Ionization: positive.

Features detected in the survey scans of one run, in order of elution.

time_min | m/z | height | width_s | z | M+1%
7.19 | 121.971 | 6.1e0 | 16 | - | -
7.21 | 185.993 | 1.6e1 | 8 | - | -
7.21 | 179.084 | 7.1e0 | 6 | - | -
7.21 | 298.109 | 6.1e0 | 9 | - | -
7.21 | 252.874 | 4.1e0 | 8 | - | -
7.21 | 146.074 | 4.1e0 | 9 | - | -
7.23 | 114.979 | 2.4e1 | 22 | - | -
7.23 | 135.981 | 2.1e1 | 16 | - | -
7.24 | 100.471 | 3.6e0 | 7 | - | -
7.26 | 241.899 | 1.3e1 | 8 | - | -
7.26 | 118.973 | 9.1e0 | 10 | - | -
7.26 | 179.084 | 7.1e0 | 6 | - | -
7.26 | 304.988 | 5.1e0 | 8 | - | -
7.28 | 184.941 | 2.0e1 | 12 | - | -
7.28 | 211.448 | 9.1e0 | 9 | - | -
7.28 | 411.000 | 8.1e0 | 19 | - | -
7.28 | 295.903 | 6.1e0 | 8 | - | -
7.29 | 600.333 | 1.7e1 | 9 | - | -
7.29 | 117.940 | 1.1e1 | 7 | - | -
7.31 | 185.942 | 1.5e1 | 11 | - | -
7.31 | 485.269 | 4.1e0 | 6 | - | -
7.33 | 183.939 | 1.1e1 | 9 | - | -
7.35 | 184.935 | 1.8e1 | 11 | - | -
7.35 | 158.011 | 1.6e1 | 23 | - | -
7.35 | 163.979 | 5.1e0 | 8 | - | -
7.36 | 243.904 | 1.6e1 | 14 | - | -
7.36 | 245.896 | 1.1e1 | 7 | - | -
7.36 | 161.979 | 1.0e1 | 7 | - | -
7.36 | 698.284 | 6.1e0 | 7 | - | -
7.38 | 128.963 | 2.9e1 | 18 | - | -
7.38 | 100.968 | 2.1e1 | 23 | - | -
7.38 | 264.245 | 2.0e1 | 7 | - | -
7.38 | 181.936 | 1.9e1 | 8 | - | -
7.38 | 446.272 | 7.9e0 | 10 | - | -
7.40 | 171.158 | 6.1e0 | 12 | - | -
7.41 | 655.332 | 2.9e1 | 11 | - | -
7.41 | 182.978 | 2.4e1 | 11 | - | -
7.41 | 124.968 | 1.5e1 | 37 | - | -
7.41 | 224.006 | 1.3e1 | 11 | - | -
7.41 | 118.970 | 1.1e1 | 17 | - | -
7.43 | 112.964 | 2.4e1 | 27 | - | -
7.43 | 111.525 | 1.0e1 | 9 | - | -
7.43 | 166.968 | 5.1e0 | 11 | - | -
7.45 | 149.949 | 1.1e1 | 10 | - | -
7.45 | 103.971 | 7.0e0 | 12 | - | -
7.46 | 432.133 | 1.1e1 | 7 | - | -
7.46 | 259.864 | 5.1e0 | 10 | - | -
7.46 | 108.910 | 5.1e0 | 6 | - | -
7.48 | 112.024 | 2.9e1 | 24 | - | -
7.48 | 396.247 | 2.5e1 | 8 | - | -
7.48 | 325.012 | 2.0e1 | 8 | - | -
7.48 | 364.041 | 1.8e1 | 8 | - | -
7.48 | 127.049 | 1.4e1 | 11 | - | -
7.48 | 159.979 | 1.4e1 | 7 | - | -
7.48 | 281.063 | 9.1e0 | 7 | - | -
7.48 | 100.476 | 5.2e0 | 7 | - | -
7.48 | 110.956 | 4.1e0 | 12 | - | -
7.50 | 142.998 | 2.4e1 | 5 | - | -
7.50 | 119.964 | 1.1e1 | 8 | - | -
7.50 | 446.145 | 4.6e0 | 10 | - | -
7.52 | 114.963 | 1.2e1 | 19 | - | -
7.52 | 149.946 | 1.2e1 | 8 | - | -
7.52 | 189.939 | 1.1e1 | 27 | - | -
7.52 | 149.036 | 7.4e0 | 8 | - | -
7.53 | 141.004 | 3.2e1 | 9 | - | -
7.55 | 153.970 | 1.5e1 | 9 | - | -
7.55 | 298.881 | 1.1e1 | 14 | - | -
7.55 | 108.521 | 9.1e0 | 9 | - | -
7.57 | 128.961 | 2.1e1 | 15 | - | -
7.57 | 181.942 | 1.6e1 | 9 | - | -
7.57 | 183.931 | 8.1e0 | 10 | - | -
7.58 | 185.940 | 2.0e1 | 35 | - | -
7.58 | 109.977 | 1.6e1 | 56 | - | -
7.58 | 102.515 | 1.4e1 | 9 | - | -
7.58 | 149.940 | 1.0e1 | 9 | - | -
7.58 | 109.518 | 5.6e0 | 17 | - | -
7.58 | 440.800 | 4.9e0 | 12 | - | -
7.60 | 297.108 | 1.5e1 | 6 | - | -
7.60 | 317.065 | 1.0e1 | 5 | - | -
7.60 | 241.901 | 9.1e0 | 18 | - | -
7.60 | 100.088 | 6.2e0 | 11 | - | -
7.60 | 106.525 | 4.1e0 | 9 | - | -
7.62 | 409.019 | 1.5e1 | 13 | - | -
7.63 | 153.140 | 1.2e1 | 6 | - | -
7.65 | 187.936 | 2.9e1 | 10 | - | -
7.65 | 184.937 | 1.9e1 | 11 | - | -
7.67 | 108.967 | 1.8e1 | 6 | - | -
7.67 | 301.870 | 5.7e0 | 4 | - | -
7.69 | 108.524 | 1.0e1 | 17 | - | -
7.69 | 189.935 | 9.1e0 | 11 | - | -
7.70 | 102.518 | 1.4e1 | 12 | - | -
7.70 | 103.973 | 8.1e0 | 13 | - | -
7.70 | 244.907 | 7.1e0 | 5 | - | -
7.70 | 894.532 | 3.0e0 | 7 | - | -
7.72 | 153.137 | 1.3e1 | 24 | - | -
7.72 | 111.526 | 6.1e0 | 16 | - | -
7.72 | 161.980 | 5.4e0 | 6 | - | -
7.74 | 116.973 | 1.2e1 | 15 | - | -
7.75 | 179.005 | 2.0e1 | 21 | - | -
7.75 | 300.880 | 1.5e1 | 5 | - | -
7.75 | 313.931 | 1.1e1 | 10 | - | -
7.75 | 158.016 | 1.0e1 | 10 | - | -
7.75 | 183.980 | 6.1e0 | 8 | - | -
7.75 | 403.760 | 4.1e0 | 11 | - | -
7.77 | 118.967 | 8.5e0 | 12 | - | -
7.80 | 135.980 | 2.1e1 | 24 | - | -
7.80 | 199.194 | 5.1e0 | 21 | - | -
7.82 | 133.947 | 6.1e0 | 10 | - | -
7.82 | 323.016 | 4.1e0 | 6 | - | -
7.82 | 151.992 | 4.1e0 | 10 | - | -
7.82 | 979.399 | 3.0e0 | 9 | - | -
7.84 | 130.978 | 2.1e1 | 15 | - | -
7.84 | 181.935 | 1.7e1 | 11 | - | -
7.84 | 252.869 | 6.1e0 | 16 | - | -
7.84 | 327.831 | 4.1e0 | 7 | - | -
7.86 | 187.935 | 2.5e1 | 11 | - | -
7.86 | 406.785 | 7.1e0 | 8 | - | -
7.87 | 108.913 | 1.1e1 | 16 | - | -
7.87 | 103.969 | 9.1e0 | 11 | - | -
7.89 | 100.969 | 1.9e1 | 16 | - | -
7.89 | 119.965 | 1.7e1 | 9 | - | -
7.89 | 130.975 | 1.7e1 | 6 | - | -
7.89 | 109.520 | 6.1e0 | 7 | - | -
7.91 | 142.999 | 1.8e1 | 16 | - | -
7.91 | 158.013 | 1.4e1 | 13 | - | -
7.91 | 254.862 | 4.1e0 | 11 | - | -
7.92 | 291.910 | 8.1e0 | 12 | - | -
7.92 | 411.014 | 8.1e0 | 10 | - | -
7.92 | 161.980 | 7.7e0 | 6 | - | -
7.94 | 108.970 | 2.1e1 | 28 | - | -
7.94 | 153.141 | 9.1e0 | 7 | - | -
7.96 | 102.514 | 1.4e1 | 17 | - | -
7.96 | 444.788 | 4.1e0 | 8 | - | -
7.97 | 304.875 | 1.0e1 | 9 | - | -
7.99 | 119.967 | 1.5e1 | 9 | - | -
7.99 | 106.915 | 6.1e0 | 16 | - | -
8.01 | 110.983 | 8.6e0 | 20 | - | -
8.01 | 128.036 | 8.1e0 | 12 | - | -
8.01 | 111.524 | 8.1e0 | 8 | - | -
8.01 | 149.033 | 5.1e0 | 6 | - | -
8.03 | 325.008 | 4.1e0 | 11 | - | -
8.03 | 127.974 | 3.0e0 | 6 | - | -
8.04 | 250.880 | 8.1e0 | 7 | - | -
8.04 | 101.105 | 6.9e0 | 13 | - | -
8.06 | 133.983 | 3.3e1 | 11 | - | -
8.06 | 300.877 | 1.0e1 | 8 | - | -
8.06 | 108.914 | 6.1e0 | 6 | - | -
8.08 | 482.259 | 2.5e1 | 7 | - | -
8.08 | 153.970 | 1.7e1 | 55 | - | -
8.08 | 159.986 | 8.5e0 | 8 | - | -
8.09 | 185.999 | 1.3e1 | 6 | - | -
8.09 | 100.403 | 6.1e0 | 5 | - | -
8.09 | 179.088 | 5.1e0 | 14 | - | -
8.11 | 112.967 | 2.6e1 | 19 | - | -
8.11 | 411.008 | 1.9e1 | 5 | - | -
8.11 | 323.006 | 1.3e1 | 9 | - | -
8.11 | 102.017 | 1.0e1 | 8 | - | -
8.11 | 525.288 | 7.1e0 | 9 | - | -
8.13 | 116.980 | 1.4e1 | 16 | - | -
8.13 | 245.894 | 1.3e1 | 8 | - | -
8.14 | 181.135 | 8.1e0 | 7 | - | -
8.16 | 335.084 | 2.6e1 | 15 | - | -
8.16 | 179.001 | 1.7e1 | 8 | - | -
8.16 | 111.973 | 6.1e0 | 18 | - | -
8.18 | 184.939 | 2.3e1 | 31 | - | -
8.18 | 113.020 | 7.1e0 | 8 | - | -
8.18 | 109.033 | 6.1e0 | 15 | - | -
8.20 | 482.251 | 3.2e1 | 5 | - | -
8.20 | 317.069 | 2.5e1 | 5 | - | -
8.20 | 297.104 | 1.5e1 | 8 | - | -
8.20 | 149.035 | 1.1e1 | 8 | - | -
8.20 | 118.975 | 9.9e0 | 9 | - | -
8.20 | 127.046 | 9.1e0 | 9 | - | -
8.21 | 182.976 | 2.0e1 | 10 | - | -
8.21 | 158.014 | 1.1e1 | 5 | - | -
8.21 | 100.424 | 8.4e0 | 6 | - | -
8.21 | 171.161 | 8.1e0 | 33 | - | -
8.23 | 185.938 | 1.7e1 | 14 | - | -
8.23 | 267.918 | 1.3e1 | 9 | - | -
8.23 | 332.138 | 3.0e0 | 6 | - | -
8.25 | 187.939 | 3.2e1 | 11 | - | -
8.26 | 176.963 | 5.2e0 | 8 | - | -
8.26 | 101.947 | 5.1e0 | 11 | - | -
8.28 | 181.938 | 1.8e1 | 13 | - | -
8.28 | 188.988 | 5.8e0 | 6 | - | -
8.28 | 149.998 | 5.6e0 | 13 | - | -
8.30 | 304.873 | 1.1e1 | 12 | - | -
8.30 | 194.170 | 5.1e0 | 9 | - | -
8.31 | 211.186 | 2.0e1 | 6 | - | -
8.31 | 121.964 | 5.1e0 | 11 | - | -
8.31 | 332.144 | 5.1e0 | 8 | - | -
8.33 | 193.172 | 2.0e1 | 9 | - | -
8.33 | 245.907 | 1.2e1 | 8 | - | -
8.33 | 146.074 | 4.1e0 | 9 | - | -
8.37 | 313.925 | 1.2e1 | 9 | - | -
8.38 | 187.937 | 3.2e1 | 10 | - | -
8.38 | 156.979 | 1.2e1 | 12 | - | -
8.40 | 157.004 | 1.7e1 | 6 | - | -
8.40 | 102.512 | 1.0e1 | 9 | - | -
8.40 | 188.999 | 3.0e0 | 9 | - | -
8.42 | 128.961 | 1.9e1 | 13 | - | -
8.42 | 109.112 | 4.1e0 | 7 | - | -
8.43 | 112.969 | 2.5e1 | 4 | - | -
8.43 | 182.971 | 2.2e1 | 9 | - | -
8.43 | 108.915 | 5.1e0 | 8 | - | -
8.47 | 181.135 | 3.1e1 | 12 | - | -
8.47 | 124.967 | 1.2e1 | 20 | - | -
8.48 | 109.975 | 1.7e1 | 11 | - | -
8.50 | 242.909 | 4.3e0 | 6 | - | -
8.52 | 297.102 | 1.3e1 | 13 | - | -
8.52 | 277.227 | 7.1e0 | 11 | - | -
8.54 | 135.980 | 2.5e1 | 21 | - | -
8.54 | 202.438 | 6.1e0 | 10 | - | -
8.55 | 179.001 | 1.9e1 | 10 | - | -
8.55 | 611.311 | 1.4e1 | 11 | - | -
8.55 | 110.980 | 1.0e1 | 10 | - | -
8.55 | 149.032 | 6.8e0 | 13 | - | -
8.57 | 391.008 | 1.3e1 | 11 | - | -
8.59 | 158.014 | 1.6e1 | 17 | - | -
8.59 | 252.882 | 6.1e0 | 8 | - | -
8.59 | 261.918 | 4.1e0 | 5 | - | -
8.62 | 335.086 | 1.2e1 | 6 | - | -
8.62 | 298.876 | 1.2e1 | 10 | - | -
8.62 | 912.535 | 7.1e0 | 11 | - | -
8.62 | 391.313 | 7.1e0 | 7 | - | -
8.62 | 100.176 | 6.1e0 | 10 | - | -
8.64 | 411.004 | 1.0e1 | 12 | - | -
8.64 | 102.019 | 6.1e0 | 11 | - | -
8.64 | 109.521 | 5.1e0 | 13 | - | -
8.65 | 108.524 | 1.0e1 | 43 | - | -
8.65 | 189.943 | 8.0e0 | 13 | - | -
8.65 | 231.071 | 7.1e0 | 7 | - | -
8.65 | 100.462 | 5.2e0 | 6 | - | -
8.67 | 184.938 | 1.7e1 | 14 | - | -
8.67 | 196.009 | 7.1e0 | 14 | - | -
8.67 | 439.793 | 6.1e0 | 12 | - | -
8.67 | 102.098 | 6.1e0 | 13 | - | -
8.67 | 285.869 | 4.7e0 | 6 | - | -
8.67 | 410.026 | 3.0e0 | 8 | - | -
8.69 | 159.975 | 1.3e1 | 6 | - | -
8.69 | 304.880 | 1.2e1 | 8 | - | -
8.69 | 128.039 | 1.1e1 | 4 | - | -
8.69 | 532.148 | 8.1e0 | 10 | - | -
8.69 | 224.009 | 7.1e0 | 7 | - | -
8.71 | 699.366 | 2.3e1 | 7 | - | -
8.71 | 153.974 | 1.9e1 | 7 | - | -
8.71 | 391.004 | 1.6e1 | 11 | - | -
8.71 | 121.074 | 5.1e0 | 12 | - | -
8.71 | 106.525 | 4.1e0 | 12 | - | -
8.72 | 648.170 | 1.2e1 | 13 | - | -
8.74 | 112.966 | 2.3e1 | 41 | - | -
8.74 | 100.965 | 2.1e1 | 32 | - | -
8.74 | 241.900 | 1.8e1 | 8 | - | -
8.74 | 409.011 | 1.5e1 | 11 | - | -
8.74 | 178.999 | 1.5e1 | 6 | - | -
8.74 | 109.977 | 1.3e1 | 10 | - | -
8.74 | 252.874 | 8.1e0 | 16 | - | -
8.76 | 111.524 | 6.7e0 | 5 | - | -
8.77 | 182.975 | 2.5e1 | 29 | - | -
8.77 | 156.978 | 1.3e1 | 12 | - | -
8.77 | 135.942 | 4.1e0 | 9 | - | -
8.79 | 171.156 | 1.0e1 | 8 | - | -
8.79 | 121.969 | 6.1e0 | 7 | - | -
8.81 | 108.970 | 1.8e1 | 31 | - | -
8.81 | 181.939 | 1.7e1 | 15 | - | -
8.82 | 189.939 | 1.1e1 | 20 | - | -
8.82 | 607.210 | 6.1e0 | 6 | - | -
8.84 | 102.514 | 1.3e1 | 16 | - | -
8.84 | 102.014 | 7.1e0 | 10 | - | -
8.86 | 106.914 | 7.1e0 | 9 | - | -
8.88 | 185.936 | 1.9e1 | 21 | - | -
8.88 | 297.102 | 1.4e1 | 19 | - | -
8.88 | 213.898 | 4.1e0 | 9 | - | -
8.89 | 211.441 | 8.1e0 | 11 | - | -
8.89 | 103.973 | 7.1e0 | 12 | - | -
8.89 | 700.372 | 3.0e0 | 5 | - | -
8.91 | 184.937 | 2.5e1 | 9 | - | -
8.91 | 243.900 | 2.3e1 | 75 | - | -
8.91 | 313.929 | 1.2e1 | 6 | - | -
8.91 | 254.225 | 8.1e0 | 7 | - | -
8.91 | 272.896 | 6.7e0 | 8 | - | -
8.91 | 101.106 | 5.6e0 | 7 | - | -
8.91 | 127.977 | 4.8e0 | 7 | - | -
8.94 | 135.980 | 1.8e1 | 14 | - | -
8.94 | 224.001 | 9.1e0 | 6 | - | -
8.94 | 603.214 | 4.1e0 | 6 | - | -
8.96 | 128.963 | 2.5e1 | 9 | - | -
8.98 | 128.959 | 2.0e1 | 19 | - | -
8.98 | 185.937 | 1.8e1 | 11 | - | -
8.98 | 391.314 | 1.6e1 | 8 | - | -
8.98 | 158.015 | 1.3e1 | 14 | - | -
8.98 | 250.883 | 9.1e0 | 12 | - | -
8.98 | 291.909 | 9.0e0 | 11 | - | -
8.98 | 109.520 | 7.1e0 | 7 | - | -
8.99 | 698.286 | 2.8e1 | 9 | - | -
8.99 | 241.901 | 1.3e1 | 12 | - | -
8.99 | 179.081 | 8.1e0 | 7 | - | -
8.99 | 302.870 | 8.1e0 | 12 | - | -
8.99 | 954.546 | 5.9e0 | 4 | - | -
9.01 | 154.977 | 2.8e1 | 42 | - | -
9.03 | 699.303 | 1.6e1 | 8 | - | -
9.03 | 144.991 | 1.5e1 | 6 | - | -
9.03 | 112.522 | 5.1e0 | 5 | - | -
9.05 | 159.978 | 1.1e1 | 15 | - | -
9.06 | 100.962 | 1.8e1 | 5 | - | -
9.06 | 119.062 | 1.3e1 | 5 | - | -
9.08 | 326.068 | 2.2e1 | 13 | - | -
9.08 | 295.602 | 1.7e1 | 7 | - | -
9.08 | 158.017 | 1.1e1 | 7 | - | -
9.08 | 465.118 | 1.1e1 | 12 | - | -
9.08 | 110.984 | 1.0e1 | 9 | - | -
9.08 | 149.031 | 6.1e0 | 9 | - | -
9.10 | 737.193 | 3.2e1 | 15 | - | -
9.10 | 385.189 | 3.0e1 | 14 | - | -
9.10 | 425.158 | 2.9e1 | 8 | - | -
9.10 | 106.080 | 2.6e1 | 16 | - | -
9.10 | 512.093 | 2.4e1 | 18 | - | -
9.10 | 513.095 | 2.3e1 | 7 | - | -
9.10 | 366.060 | 2.2e1 | 14 | - | -
9.10 | 265.125 | 1.9e1 | 5 | - | -
9.10 | 239.019 | 1.6e1 | 4 | - | -
9.10 | 222.569 | 1.5e1 | 5 | - | -
9.10 | 184.935 | 1.4e1 | 22 | - | -
9.10 | 101.077 | 1.4e1 | 11 | - | -
9.10 | 293.051 | 1.3e1 | 6 | - | -
9.10 | 224.061 | 1.1e1 | 9 | - | -
9.10 | 147.945 | 1.0e1 | 9 | - | -
9.10 | 734.167 | 9.8e0 | 8 | - | -
9.10 | 631.057 | 7.1e0 | 7 | - | -
9.10 | 183.930 | 4.9e0 | 7 | - | -
9.11 | 509.111 | 1.8e1 | 8 | - | -
9.11 | 143.000 | 1.4e1 | 11 | - | -
9.11 | 158.011 | 1.4e1 | 7 | - | -
9.11 | 444.125 | 1.2e1 | 6 | - | -
9.13 | 737.180 | 2.6e1 | 9 | - | -
9.13 | 114.977 | 1.8e1 | 13 | - | -
9.13 | 153.969 | 1.1e1 | 11 | - | -
9.13 | 440.120 | 1.0e1 | 4 | - | -
9.13 | 1124.380 | 7.1e0 | 7 | - | -
9.13 | 586.048 | 7.1e0 | 7 | - | -
9.13 | 238.014 | 6.1e0 | 7 | - | -
9.15 | 698.296 | 2.3e1 | 7 | - | -
9.15 | 135.981 | 1.8e1 | 16 | - | -
9.15 | 282.123 | 1.6e1 | 15 | - | -
9.15 | 630.059 | 1.1e1 | 9 | - | -
9.17 | 795.392 | 3.0e1 | 10 | - | -
9.17 | 268.139 | 2.3e1 | 11 | - | -
9.17 | 185.934 | 1.6e1 | 8 | - | -
9.17 | 460.294 | 8.1e0 | 9 | - | -
9.17 | 177.070 | 7.1e0 | 14 | - | -
9.18 | 493.135 | 2.5e1 | 9 | - | -
9.18 | 324.064 | 2.4e1 | 18 | - | -
9.18 | 119.058 | 1.2e1 | 10 | - | -
9.20 | 517.091 | 1.9e1 | 10 | - | -
9.20 | 204.992 | 1.8e1 | 10 | - | -
9.20 | 175.036 | 1.2e1 | 8 | - | -
9.20 | 185.994 | 7.8e0 | 8 | - | -
9.20 | 971.186 | 7.1e0 | 5 | - | -
9.22 | 589.061 | 3.1e1 | 15 | 1 | 48
9.22 | 102.099 | 2.5e1 | 18 | - | -
9.22 | 780.216 | 2.4e1 | 9 | - | -
9.22 | 443.124 | 2.1e1 | 5 | - | -
9.22 | 828.313 | 2.0e1 | 11 | - | -
9.22 | 174.978 | 1.9e1 | 9 | - | -
9.22 | 977.267 | 1.5e1 | 4 | - | -
9.22 | 410.198 | 1.4e1 | 9 | - | -
9.22 | 469.132 | 1.4e1 | 5 | - | -
9.22 | 163.083 | 9.1e0 | 7 | - | -
9.22 | 978.240 | 9.1e0 | 8 | - | -
9.22 | 632.054 | 8.7e0 | 10 | - | -
9.22 | 130.972 | 8.0e0 | 7 | - | -
9.23 | 251.037 | 2.9e1 | 13 | - | -
9.23 | 513.089 | 2.7e1 | 7 | - | -
9.23 | 390.211 | 2.5e1 | 7 | - | -
9.23 | 543.064 | 2.2e1 | 11 | - | -
9.23 | 297.100 | 2.1e1 | 6 | - | -
9.25 | 472.281 | 2.4e1 | 11 | - | -
9.25 | 102.016 | 7.1e0 | 18 | - | -
9.27 | 103.970 | 8.1e0 | 18 | - | -
9.28 | 184.940 | 2.2e1 | 6 | - | -
9.28 | 288.306 | 1.5e1 | 18 | - | -
9.30 | 149.943 | 1.9e1 | 10 | - | -
9.30 | 128.963 | 1.8e1 | 10 | - | -
9.32 | 114.973 | 2.3e1 | 14 | - | -
9.32 | 181.940 | 1.3e1 | 10 | - | -
9.34 | 105.964 | 4.1e0 | 9 | - | -
9.35 | 140.001 | 2.5e1 | 9 | - | -
9.35 | 130.977 | 1.9e1 | 15 | - | -
9.37 | 243.906 | 2.7e1 | 11 | - | -
9.37 | 156.978 | 8.4e0 | 13 | - | -
9.37 | 172.182 | 8.3e0 | 7 | - | -
9.39 | 277.203 | 2.2e1 | 10 | - | -
9.40 | 179.002 | 1.5e1 | 18 | - | -
9.42 | 159.974 | 6.5e0 | 12 | - | -
9.44 | 119.968 | 1.4e1 | 9 | - | -
9.45 | 102.513 | 1.7e1 | 23 | - | -
9.45 | 391.309 | 1.4e1 | 14 | - | -
9.45 | 109.518 | 5.1e0 | 8 | - | -
9.47 | 182.978 | 2.7e1 | 10 | - | -
9.47 | 179.085 | 1.0e1 | 4 | - | -
